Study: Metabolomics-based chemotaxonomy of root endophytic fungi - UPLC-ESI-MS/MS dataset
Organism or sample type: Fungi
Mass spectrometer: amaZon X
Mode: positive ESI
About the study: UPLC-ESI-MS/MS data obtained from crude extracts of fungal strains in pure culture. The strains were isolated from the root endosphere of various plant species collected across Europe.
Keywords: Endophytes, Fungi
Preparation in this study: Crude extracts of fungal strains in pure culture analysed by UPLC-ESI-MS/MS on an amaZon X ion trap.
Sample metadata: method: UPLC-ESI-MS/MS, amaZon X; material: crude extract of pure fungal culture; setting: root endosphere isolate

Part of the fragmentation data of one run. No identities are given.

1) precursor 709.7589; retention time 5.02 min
665.302, 100;
621.279, 70;
239.034, 49;
283.166, 46;
215.064, 42;
427.186, 36;
471.164, 30;
339.204, 27;
327.119, 22;
577.126, 21;
515.237, 20;
682.085, 20;
383.169, 20;
471.361, 20;
259.099, 18;
559.284, 18;
648.241, 16;
347.086, 15;
604.898, 15;
577.419, 15;
647.202, 14;
295.114, 13;
309.114, 13;
308.049, 13;
458.991, 12;
645.242, 12;
692.273, 12;
633.116, 12;
691.253, 12;
251.057, 12;
468.144, 11;
328.354, 11;
265.004, 11;
603.237, 10;
650.366, 10;
276.848, 10

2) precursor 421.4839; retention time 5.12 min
133.094, 100;
258.091, 63;
327.129, 53;
236.124, 51;
177.060, 50;
214.073, 46;
371.167, 42;
377.192, 40;
399.190, 37;
283.086, 32;
339.134, 28;
192.064, 27;
383.148, 26;
239.049, 23;
221.143, 21;
145.082, 21;
410.672, 20;
280.113, 18;
170.068, 17;
295.106, 17;
189.028, 16;
176.811, 15;
195.028, 14;
399.735, 12;
309.108, 12;
134.147, 11;
355.160, 11;
372.110, 11;
215.058, 10;
377.733, 10;
302.095, 9;
265.127, 9;
263.072, 9;
324.105, 9;
183.081, 7;
220.822, 7

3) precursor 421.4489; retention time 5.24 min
133.040, 100;
411.168, 91;
280.048, 68;
403.127, 66;
236.085, 63;
214.077, 56;
399.182, 55;
239.126, 51;
177.100, 49;
371.152, 47;
283.169, 45;
327.174, 44;
302.153, 44;
258.012, 40;
377.204, 34;
402.240, 32;
339.151, 30;
195.134, 29;
192.110, 28;
390.043, 27;
226.856, 22;
273.061, 22;
383.128, 19;
258.940, 18;
367.897, 17;
404.251, 17;
169.901, 17;
397.186, 17;
245.906, 16;
263.022, 15;
221.193, 15;
176.852, 15;
405.118, 15;
356.303, 14;
161.029, 14;
145.171, 12

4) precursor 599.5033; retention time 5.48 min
432.259, 100;
555.198, 93;
556.242, 72;
582.141, 62;
537.836, 41;
580.036, 35;
520.057, 31;
581.196, 31;
390.031, 28;
511.265, 28;
418.150, 27;
423.079, 26;
597.959, 26;
467.161, 22;
538.270, 22;
421.207, 20;
581.871, 20;
511.039, 20;
306.082, 20;
388.149, 19;
528.118, 19;
524.139, 19;
414.085, 18;
331.054, 18;
513.334, 17;
420.688, 17;
552.148, 16;
382.963, 16;
200.084, 15;
469.740, 15;
507.024, 15;
505.492, 14;
430.027, 14;
361.209, 14;
300.994, 13;
334.991, 13

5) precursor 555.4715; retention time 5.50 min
511.243, 100;
388.087, 87;
537.184, 66;
449.245, 56;
518.164, 54;
536.014, 53;
467.182, 48;
327.215, 47;
405.136, 46;
491.031, 45;
408.085, 43;
236.061, 38;
538.119, 38;
510.880, 36;
545.250, 34;
349.147, 33;
493.953, 31;
411.976, 31;
178.037, 31;
536.296, 30;
509.711, 30;
392.067, 28;
303.023, 27;
508.146, 25;
496.870, 25;
470.491, 25;
465.275, 25;
366.053, 25;
258.795, 25;
528.429, 24;
331.023, 24;
340.227, 23;
537.679, 21;
230.098, 20;
239.110, 20;
406.890, 20

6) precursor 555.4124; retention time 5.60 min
388.057, 100;
511.234, 35;
512.286, 21;
536.148, 18;
221.974, 14;
409.145, 13;
407.322, 12;
491.156, 12;
404.289, 12;
493.272, 12;
447.965, 12;
436.083, 11;
417.928, 10;
408.207, 10;
429.029, 10;
389.098, 10;
449.182, 9;
199.147, 9;
370.079, 8;
283.062, 8;
537.377, 8;
481.085, 8;
508.230, 8;
503.096, 8;
412.971, 8;
476.866, 7;
538.863, 7;
437.399, 7;
447.151, 7;
450.065, 7;
525.587, 7;
354.272, 7;
390.127, 7;
322.929, 7;
536.867, 6;
409.497, 6

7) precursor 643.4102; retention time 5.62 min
624.158, 100;
623.165, 90;
599.285, 38;
625.087, 30;
488.135, 19;
458.145, 17;
600.216, 11;
537.167, 11;
385.134, 9;
626.203, 8;
490.116, 8;
493.232, 8;
641.160, 8;
467.224, 8;
625.246, 8;
556.303, 7;
591.710, 7;
457.202, 7;
494.205, 7;
514.178, 7;
505.042, 6;
476.192, 6;
555.490, 6;
417.997, 6;
581.215, 6;
449.243, 6;
388.122, 6;
375.233, 6;
406.179, 6;
550.205, 5;
475.240, 5;
546.922, 5;
606.048, 5;
632.397, 5;
582.252, 5;
464.991, 5

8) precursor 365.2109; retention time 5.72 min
347.141, 100;
329.193, 69;
311.170, 14;
348.149, 11;
330.237, 10;
189.151, 7;
293.164, 6;
345.225, 6;
187.145, 5;
346.216, 4;
355.170, 3;
327.130, 3;
201.136, 2;
221.087, 2

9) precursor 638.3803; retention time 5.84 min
620.024, 100;
621.031, 45;
602.018, 25;
621.285, 23;
558.046, 21;
559.063, 11;
540.037, 10;
504.074, 8;
541.053, 8;
602.957, 7;
621.974, 7;
622.246, 6;
478.025, 5;
523.060, 5;
505.053, 4;
560.105, 4;
619.120, 3;
521.962, 3;
479.052, 3;
584.993, 3;
604.017, 3;
525.102, 3;
576.105, 3;
549.047, 2;
507.005, 2

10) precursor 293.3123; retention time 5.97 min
257.007, 100;
275.053, 89;
247.059, 11;
229.059, 8;
203.030, 7;
231.055, 6;
238.982, 5;
257.999, 5;
276.078, 5;
273.164, 4;
149.009, 3;
219.084, 3

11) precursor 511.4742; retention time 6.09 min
467.123, 100;
493.172, 42;
492.142, 41;
482.995, 32;
482.001, 30;
494.066, 27;
490.220, 26;
451.186, 26;
332.992, 23;
495.329, 22;
494.973, 22;
449.153, 21;
468.049, 21;
346.945, 19;
479.044, 19;
480.178, 17;
287.073, 15;
352.143, 14;
476.054, 14;
335.190, 12;
454.116, 12;
351.400, 12;
404.991, 12;
476.212, 11;
423.222, 11;
428.023, 11;
361.158, 11;
452.134, 10;
213.053, 10;
421.959, 10;
396.049, 10;
439.237, 9;
448.172, 9;
462.209, 9;
328.116, 9;
487.272, 9

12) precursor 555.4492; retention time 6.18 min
511.165, 100;
537.126, 64;
535.932, 58;
493.171, 55;
287.153, 51;
467.270, 48;
512.169, 48;
422.459, 39;
468.242, 35;
405.234, 32;
303.098, 32;
443.084, 28;
494.365, 26;
532.932, 25;
391.060, 25;
491.233, 25;
362.056, 24;
503.053, 22;
366.068, 22;
357.419, 22;
501.117, 20;
276.959, 20;
508.177, 20;
455.272, 19;
423.304, 19;
401.022, 18;
487.121, 17;
274.084, 15;
392.992, 15;
305.053, 15;
377.147, 15;
311.071, 15;
338.993, 14;
255.115, 14;
538.985, 14;
538.047, 13
